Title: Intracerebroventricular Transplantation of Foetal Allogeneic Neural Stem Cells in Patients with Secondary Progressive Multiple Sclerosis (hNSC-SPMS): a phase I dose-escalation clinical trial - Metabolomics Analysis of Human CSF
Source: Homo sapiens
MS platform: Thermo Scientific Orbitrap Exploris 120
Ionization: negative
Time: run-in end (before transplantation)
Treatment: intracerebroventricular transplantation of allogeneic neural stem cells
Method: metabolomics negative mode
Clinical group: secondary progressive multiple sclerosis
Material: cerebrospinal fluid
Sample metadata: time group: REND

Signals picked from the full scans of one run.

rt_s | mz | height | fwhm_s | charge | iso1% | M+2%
43 | 567.9857 | 3.3e5 | 2 | - | - | -
43 | 613.9599 | 3.3e5 | 4 | - | - | -
43 | 702.9709 | 2.9e5 | 6 | - | - | -
43 | 452.9957 | 2.7e5 | 3 | - | - | -
43 | 468.9457 | 2.2e5 | 4 | - | - | -
43 | 572.9754 | 2.1e5 | 5 | - | - | -
43 | 668.9578 | 2.0e5 | 2 | - | - | -
43 | 525.0168 | 1.9e5 | 3 | - | - | -
43 | 306.9815 | 1.7e5 | 8 | - | - | -
43 | 794.9658 | 1.6e5 | 6 | - | - | -
43 | 562.9938 | 1.5e5 | 2 | - | - | -
43 | 388.9585 | 1.5e5 | 3 | - | - | -
43 | 385.0081 | 1.1e6 | 4 | - | - | -
43 | 591.0249 | 1.1e6 | 7 | - | - | -
43 | 844.9639 | 7.6e5 | 6 | 1 | 25 | 24
43 | 558.9612 | 7.3e5 | 4 | - | - | -
43 | 640.9642 | 7.0e5 | 4 | - | - | -
43 | 620.9677 | 6.9e5 | 6 | - | - | -
43 | 682.9740 | 6.3e5 | 6 | - | - | -
43 | 538.9647 | 5.9e5 | 6 | - | - | -
43 | 681.9636 | 5.9e5 | 6 | - | - | -
43 | 153.0169 | 5.7e5 | 2 | - | - | -
43 | 661.9696 | 4.9e5 | 3 | 2 | 53 | -
43 | 467.0112 | 4.6e5 | 5 | - | - | -
43 | 926.9671 | 4.4e5 | 6 | - | - | -
43 | 624.9320 | 4.2e5 | 7 | - | - | -
43 | 788.9379 | 4.1e5 | 6 | - | - | -
43 | 587.9817 | 4.1e5 | 2 | - | - | -
43 | 370.9923 | 4.1e5 | 4 | - | - | -
43 | 709.9789 | 3.6e5 | 5 | - | - | -
43 | 615.9905 | 3.4e5 | 7 | - | - | -
43 | 755.9530 | 3.2e5 | 6 | - | - | -
43 | 729.9752 | 3.2e5 | 4 | - | - | -
43 | 860.9954 | 2.9e5 | 5 | - | - | -
43 | 635.0148 | 2.5e5 | 4 | - | - | -
43 | 669.4793 | 2.5e5 | 5 | - | - | -
43 | 531.9570 | 2.4e5 | 6 | - | - | -
43 | 490.9725 | 2.3e5 | 3 | - | - | -
43 | 221.0019 | 2.3e5 | 2 | - | - | -
43 | 386.9430 | 1.9e5 | 5 | - | - | -
43 | 695.9632 | 1.8e5 | 4 | - | - | -
43 | 750.9807 | 1.6e5 | 3 | - | - | -
43 | 303.0051 | 9.8e5 | 4 | - | - | -
43 | 647.9716 | 6.1e5 | 6 | - | - | -
43 | 288.9894 | 3.2e5 | 4 | - | - | -
43 | 234.9812 | 2.9e5 | 5 | - | - | -
43 | 628.9823 | 2.6e5 | 6 | - | - | -
43 | 669.9570 | 2.2e5 | 2 | - | - | -
43 | 152.9782 | 2.1e5 | 6 | - | - | -
43 | 626.9669 | 1.7e5 | 4 | - | - | -
44 | 854.9094 | 3.8e5 | 6 | - | - | -
44 | 803.9599 | 3.7e5 | 4 | - | - | -
44 | 633.4501 | 2.8e5 | 5 | - | - | -
44 | 635.9914 | 2.6e5 | 5 | - | - | -
44 | 551.9530 | 2.6e5 | 5 | - | - | -
44 | 796.9551 | 2.2e5 | 4 | - | - | -
44 | 740.9789 | 2.1e5 | 5 | - | - | -
44 | 731.0335 | 2.1e5 | 4 | - | - | -
44 | 902.9196 | 2.0e5 | 3 | - | - | -
44 | 952.9432 | 1.8e5 | 4 | - | - | -
44 | 585.9656 | 1.6e5 | 2 | - | - | -
44 | 590.9404 | 1.4e5 | 2 | - | - | -
44 | 518.9674 | 1.1e6 | 7 | - | - | -
44 | 600.9708 | 1.0e6 | 7 | - | - | -
44 | 666.9424 | 8.1e5 | 6 | - | - | -
44 | 748.9452 | 7.5e5 | 6 | - | - | -
44 | 868.9252 | 7.2e5 | 6 | - | - | -
44 | 464.9592 | 4.9e5 | 8 | - | - | -
44 | 594.9898 | 4.4e5 | 5 | - | - | -
44 | 332.0033 | 3.3e5 | 6 | - | - | -
44 | 681.4596 | 3.3e5 | 3 | - | - | -
44 | 124.0016 | 2.9e5 | 3 | - | - | -
44 | 483.9658 | 2.5e5 | 5 | - | - | -
44 | 479.9782 | 2.3e5 | 7 | - | - | -
44 | 347.0200 | 2.3e5 | 7 | - | - | -
44 | 300.9531 | 2.3e5 | 5 | - | - | -
44 | 592.0282 | 2.1e5 | 5 | - | - | -
44 | 743.9724 | 2.1e5 | 6 | - | - | -
44 | 558.4550 | 2.1e5 | 5 | - | - | -
44 | 791.9826 | 1.7e5 | 2 | - | - | -
44 | 926.8806 | 1.7e5 | 3 | - | - | -
44 | 831.9520 | 1.5e5 | 2 | - | - | -
44 | 596.9364 | 1.2e5 | 1 | - | - | -
44 | 762.9609 | 1.2e6 | 6 | 1 | 30 | -
44 | 586.9742 | 1.0e6 | 6 | - | - | -
44 | 579.9664 | 7.3e5 | 6 | - | - | -
44 | 591.9471 | 6.7e5 | 6 | - | - | -
44 | 556.9442 | 6.4e5 | 6 | - | - | -
44 | 411.9908 | 5.7e5 | 7 | - | - | -
44 | 700.9539 | 5.3e5 | 5 | - | - | -
44 | 714.9520 | 4.9e5 | 6 | - | - | -
44 | 706.9350 | 4.3e5 | 6 | - | - | -
44 | 764.9771 | 4.2e5 | 5 | - | - | -
44 | 726.9321 | 4.2e5 | 6 | 1 | 43 | -
44 | 688.9730 | 3.8e5 | 6 | - | - | -
44 | 640.4583 | 3.5e5 | 5 | - | - | -
44 | 561.9817 | 3.5e5 | 7 | - | - | -
44 | 278.9865 | 3.1e5 | 7 | - | - | -
44 | 497.9633 | 3.0e5 | 6 | - | - | -
44 | 697.9115 | 2.8e5 | 6 | - | - | -
44 | 712.9632 | 2.6e5 | 6 | - | - | -
44 | 655.9588 | 2.6e5 | 5 | - | - | -
44 | 658.9759 | 2.4e5 | 6 | - | - | -
44 | 758.9089 | 2.2e5 | 5 | - | - | -
44 | 739.9207 | 2.1e5 | 2 | - | - | -
44 | 606.9989 | 2.0e5 | 5 | - | - | -
44 | 616.9443 | 1.8e5 | 7 | - | - | -
44 | 619.4529 | 1.8e5 | 2 | - | - | -
44 | 898.9344 | 1.7e5 | 2 | - | - | -
44 | 900.9302 | 1.7e5 | 6 | - | - | -
44 | 720.9503 | 1.1e6 | 6 | 1 | 51 | -
44 | 638.9472 | 1.0e6 | 6 | - | - | -
44 | 606.9705 | 9.0e5 | 6 | - | - | -
44 | 75.0088 | 7.9e5 | 6 | - | - | -
44 | 599.9623 | 7.8e5 | 6 | - | - | -
44 | 802.9535 | 7.4e5 | 6 | - | - | -
44 | 692.9382 | 7.3e5 | 5 | 1 | 66 | -
44 | 632.9486 | 6.7e5 | 6 | - | - | -
44 | 590.9677 | 6.1e5 | 7 | - | - | -
44 | 652.9441 | 5.7e5 | 5 | - | - | -
44 | 182.0128 | 4.5e5 | 7 | - | - | -
44 | 815.9429 | 3.5e5 | 5 | - | - | -
44 | 645.9365 | 3.5e5 | 5 | - | - | -
44 | 603.9275 | 3.3e5 | 5 | - | - | -
44 | 827.9226 | 2.9e5 | 5 | - | - | -
44 | 660.4542 | 2.9e5 | 5 | - | - | -
44 | 528.9322 | 2.8e5 | 5 | - | - | -
44 | 696.9592 | 1.9e5 | 3 | - | - | -
44 | 730.8956 | 1.7e5 | 2 | - | - | -
44 | 741.9277 | 1.6e5 | 2 | - | - | -
44 | 760.9258 | 1.5e5 | 2 | - | - | -
45 | 557.9536 | 7.3e5 | 5 | - | - | -
45 | 651.9370 | 6.5e5 | 5 | - | - | -
45 | 884.9566 | 5.8e5 | 6 | 1 | 36 | -
45 | 870.9408 | 3.8e5 | 5 | - | - | -
45 | 623.9234 | 3.0e5 | 5 | - | - | -
45 | 966.9590 | 2.7e5 | 6 | - | - | -
45 | 648.9509 | 2.5e5 | 4 | - | - | -
45 | 612.4447 | 2.3e5 | 5 | - | - | -
45 | 936.9124 | 2.3e5 | 6 | - | - | -
45 | 812.8985 | 2.1e5 | 5 | - | - | -
45 | 539.4665 | 2.0e5 | 1 | - | - | -
45 | 842.8887 | 2.0e5 | 5 | - | - | -
45 | 582.9221 | 2.0e5 | 5 | - | - | -
45 | 98.0248 | 2.0e5 | 4 | - | - | -
45 | 553.9593 | 1.9e5 | 3 | - | - | -
45 | 775.4437 | 1.4e5 | 3 | - | - | -
45 | 91.0221 | 9.5e5 | 5 | - | - | -
45 | 485.0032 | 7.4e5 | 7 | 1 | 17 | -
45 | 320.9971 | 5.6e5 | 9 | - | - | -
45 | 644.9286 | 4.4e5 | 6 | - | - | -
45 | 524.9956 | 3.9e5 | 6 | - | - | -
45 | 745.9204 | 3.8e5 | 5 | - | - | -
45 | 607.9495 | 3.3e5 | 5 | - | - | -
45 | 428.9769 | 3.2e5 | 7 | - | - | -
45 | 707.9434 | 2.7e5 | 6 | - | - | -
45 | 656.9103 | 2.7e5 | 5 | - | - | -
45 | 884.8987 | 2.4e5 | 5 | - | - | -
45 | 546.4744 | 2.2e5 | 5 | - | - | -
45 | 818.9270 | 2.0e5 | 6 | - | - | -
45 | 562.9258 | 2.0e5 | 5 | - | - | -
45 | 641.4656 | 1.9e5 | 2 | - | - | -
45 | 860.9372 | 1.9e5 | 4 | - | - | -
45 | 544.9634 | 1.6e5 | 1 | - | - | -
45 | 302.9477 | 1.5e5 | 2 | - | - | -
45 | 403.0001 | 8.8e5 | 8 | - | - | -
45 | 627.9758 | 7.8e5 | 6 | 2 | 38 | -
45 | 442.9926 | 7.3e5 | 7 | - | - | -
45 | 182.9887 | 6.5e5 | 10 | - | - | -
45 | 668.9773 | 5.6e5 | 6 | - | - | -
45 | 826.9149 | 4.7e5 | 6 | - | - | -
45 | 712.9348 | 4.0e5 | 5 | - | - | -
45 | 950.9277 | 4.0e5 | 6 | - | - | -
45 | 746.9286 | 3.4e5 | 6 | - | - | -
45 | 672.9707 | 3.2e5 | 7 | - | - | -
45 | 607.4722 | 3.2e5 | 5 | 2 | 43 | -
45 | 566.4705 | 2.9e5 | 4 | - | - | -
45 | 659.9242 | 2.8e5 | 4 | - | - | -
45 | 654.9616 | 2.7e5 | 6 | - | - | -
45 | 504.9519 | 2.7e5 | 8 | - | - | -
45 | 412.9458 | 2.6e5 | 7 | - | - | -
45 | 724.9157 | 2.6e5 | 5 | - | - | -
45 | 346.9738 | 2.5e5 | 7 | - | - | -
45 | 618.9225 | 2.1e5 | 5 | - | - | -
45 | 676.9637 | 1.8e5 | 5 | - | - | -
45 | 690.9910 | 1.8e5 | 2 | - | - | -
45 | 672.9121 | 1.5e5 | 4 | - | - | -
45 | 689.4755 | 1.4e5 | 1 | - | - | -
45 | 618.9510 | 8.1e5 | 5 | - | - | -
45 | 673.9500 | 6.6e5 | 6 | 1 | 31 | -
45 | 622.9162 | 6.3e5 | 6 | - | - | -
45 | 685.9308 | 4.9e5 | 6 | - | - | -
45 | 142.9962 | 4.6e5 | 7 | - | - | -
45 | 774.9415 | 4.1e5 | 6 | 1 | 60 | -
45 | 741.9557 | 3.3e5 | 6 | - | - | -
45 | 553.9882 | 3.2e5 | 4 | - | - | -
45 | 594.9611 | 3.1e5 | 4 | - | - | -
45 | 648.4734 | 3.1e5 | 4 | - | - | -
45 | 573.9556 | 3.1e5 | 4 | - | - | -
45 | 599.4566 | 3.0e5 | 2 | - | - | -
